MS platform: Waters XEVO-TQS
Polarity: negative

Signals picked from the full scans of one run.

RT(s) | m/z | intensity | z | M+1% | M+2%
549 | 691.955 | 1.0e7 | - | - | -
549 | 255.229 | 8.8e6 | - | - | -
551 | 691.699 | 1.2e7 | - | - | -
551 | 691.315 | 1.2e7 | - | - | -
551 | 691.635 | 1.1e7 | - | - | -
551 | 691.763 | 1.1e7 | - | - | -
551 | 692.211 | 1.0e7 | - | - | -
551 | 692.403 | 9.6e6 | - | - | -
553 | 165.001 | 1.0e7 | - | - | -
555 | 265.155 | 1.3e7 | - | - | -
555 | 221.675 | 1.2e7 | - | - | -
555 | 221.867 | 1.1e7 | - | - | -
555 | 224.300 | 9.1e6 | - | - | -
557 | 253.692 | 1.4e7 | - | - | -
557 | 226.670 | 1.4e7 | - | - | -
557 | 257.471 | 1.3e7 | - | - | -
557 | 253.372 | 1.2e7 | - | - | -
557 | 254.077 | 1.2e7 | - | - | -
557 | 254.141 | 1.0e7 | - | - | -
557 | 254.205 | 8.1e6 | - | - | -
557 | 278.602 | 6.3e6 | - | - | -
559 | 257.406 | 1.2e7 | - | - | -
559 | 254.013 | 1.2e7 | - | - | -
559 | 253.308 | 1.1e7 | - | - | -
559 | 256.254 | 1.1e7 | - | - | -
559 | 258.239 | 8.5e6 | - | - | -
559 | 132.277 | 8.5e6 | - | - | -
559 | 278.730 | 7.9e6 | - | - | -
559 | 278.474 | 6.5e6 | - | - | -
559 | 276.489 | 6.0e6 | - | - | -
559 | 278.858 | 5.4e6 | - | - | -
559 | 322.656 | 4.8e6 | - | - | -
561 | 237.043 | 1.4e7 | - | - | -
561 | 236.403 | 1.4e7 | - | - | -
561 | 237.107 | 1.4e7 | - | - | -
561 | 236.467 | 1.4e7 | - | - | -
561 | 257.727 | 1.3e7 | - | - | -
561 | 258.111 | 1.2e7 | - | - | -
561 | 258.175 | 1.1e7 | - | - | -
561 | 257.342 | 1.0e7 | - | - | -
561 | 146.622 | 1.0e7 | - | - | -
561 | 232.177 | 1.0e7 | - | - | -
561 | 332.901 | 9.7e6 | - | - | -
561 | 235.314 | 9.6e6 | - | - | -
561 | 257.278 | 8.0e6 | - | - | -
561 | 146.494 | 7.7e6 | - | - | -
561 | 276.809 | 6.1e6 | - | - | -
561 | 322.528 | 5.5e6 | - | - | -
561 | 328.675 | 5.5e6 | - | - | -
561 | 231.344 | 5.3e6 | - | - | -
561 | 234.162 | 4.9e6 | - | - | -
561 | 239.028 | 3.1e6 | - | - | -
563 | 190.937 | 1.4e7 | - | - | -
563 | 161.863 | 1.2e7 | - | - | -
563 | 162.056 | 1.2e7 | - | - | -
563 | 159.494 | 1.1e7 | - | - | -
563 | 332.581 | 1.1e7 | - | - | -
563 | 330.532 | 1.0e7 | - | - | -
563 | 330.468 | 9.8e6 | - | - | -
563 | 236.339 | 9.5e6 | - | - | -
563 | 332.645 | 9.3e6 | - | - | -
563 | 146.558 | 9.3e6 | - | - | -
563 | 161.671 | 9.0e6 | - | - | -
563 | 190.489 | 8.4e6 | - | - | -
563 | 161.479 | 8.2e6 | - | - | -
563 | 330.724 | 8.0e6 | - | - | -
563 | 330.788 | 8.0e6 | - | - | -
563 | 240.757 | 7.4e6 | - | - | -
563 | 159.366 | 7.1e6 | - | - | -
563 | 260.160 | 6.9e6 | - | - | -
563 | 334.502 | 6.9e6 | - | - | -
563 | 240.885 | 6.6e6 | - | - | -
563 | 191.385 | 6.6e6 | - | - | -
563 | 334.886 | 6.0e6 | - | - | -
563 | 161.415 | 5.9e6 | - | - | -
563 | 241.078 | 5.9e6 | - | - | -
563 | 241.142 | 5.2e6 | - | - | -
563 | 241.206 | 5.1e6 | - | - | -
563 | 240.950 | 4.8e6 | - | - | -
563 | 160.327 | 4.4e6 | - | - | -
563 | 240.437 | 4.1e6 | - | - | -
565 | 259.776 | 1.3e7 | - | - | -
565 | 159.430 | 1.3e7 | - | - | -
565 | 161.927 | 1.3e7 | - | - | -
565 | 161.799 | 1.2e7 | - | - | -
565 | 332.517 | 1.2e7 | - | - | -
565 | 259.840 | 1.2e7 | - | - | -
565 | 259.968 | 1.1e7 | - | - | -
565 | 259.904 | 1.1e7 | - | - | -
565 | 259.712 | 1.1e7 | - | - | -
565 | 260.032 | 1.1e7 | - | - | -
565 | 332.837 | 1.1e7 | - | - | -
565 | 259.648 | 1.0e7 | - | - | -
565 | 161.607 | 1.0e7 | - | - | -
565 | 161.735 | 1.0e7 | - | - | -
565 | 162.120 | 1.0e7 | - | - | -
565 | 161.992 | 9.7e6 | - | - | -
565 | 259.520 | 9.4e6 | - | - | -
565 | 260.096 | 9.4e6 | - | - | -
565 | 259.584 | 9.4e6 | - | - | -
565 | 330.596 | 9.4e6 | - | - | -
565 | 161.543 | 9.2e6 | - | - | -
565 | 332.325 | 9.0e6 | - | - | -
565 | 334.630 | 9.0e6 | - | - | -
565 | 330.404 | 8.7e6 | - | - | -
565 | 334.822 | 8.7e6 | - | - | -
565 | 259.456 | 8.6e6 | - | - | -
565 | 162.184 | 8.3e6 | - | - | -
565 | 331.044 | 7.6e6 | - | - | -
565 | 160.262 | 6.9e6 | - | - | -
565 | 259.392 | 6.8e6 | - | - | -
565 | 334.758 | 6.4e6 | - | - | -
565 | 334.950 | 6.1e6 | - | - | -
565 | 233.393 | 5.8e6 | - | - | -
565 | 328.419 | 5.3e6 | - | - | -
565 | 241.014 | 4.7e6 | - | - | -
567 | 212.966 | 5.2e6 | - | - | -
567 | 212.838 | 3.5e6 | - | - | -
569 | 204.065 | 3.5e6 | - | - | -
569 | 238.004 | 3.0e6 | - | - | -
569 | 215.079 | 2.9e6 | - | - | -
569 | 223.852 | 2.6e6 | - | - | -
571 | 205.858 | 6.8e6 | - | - | -
571 | 205.794 | 6.3e6 | - | - | -
571 | 205.922 | 5.7e6 | - | - | -
571 | 206.178 | 5.1e6 | - | - | -
571 | 203.552 | 4.9e6 | - | - | -
571 | 203.424 | 3.8e6 | - | - | -
571 | 237.876 | 3.4e6 | - | - | -
571 | 207.459 | 3.1e6 | - | - | -
571 | 237.684 | 3.1e6 | - | - | -
571 | 297.171 | 3.0e6 | - | - | -
571 | 187.863 | 3.0e6 | - | - | -
571 | 214.951 | 2.9e6 | - | - | -
571 | 237.748 | 2.8e6 | - | - | -
571 | 207.651 | 2.7e6 | - | - | -
571 | 294.418 | 2.5e6 | - | - | -
571 | 218.985 | 1.6e6 | - | - | -
573 | 237.940 | 2.9e6 | - | - | -
573 | 237.812 | 2.6e6 | - | - | -
573 | 295.058 | 2.6e6 | - | - | -
573 | 189.784 | 2.3e6 | - | - | -
573 | 237.620 | 2.0e6 | - | - | -
573 | 296.723 | 1.8e6 | - | - | -
575 | 283.020 | 3.0e6 | - | - | -
575 | 293.073 | 1.8e6 | - | - | -
577 | 292.945 | 3.0e6 | - | - | -
577 | 297.299 | 2.0e6 | - | - | -
577 | 208.099 | 1.9e6 | - | - | -
579 | 218.793 | 1.6e6 | - | - | -
581 | 292.689 | 1.9e6 | - | - | -
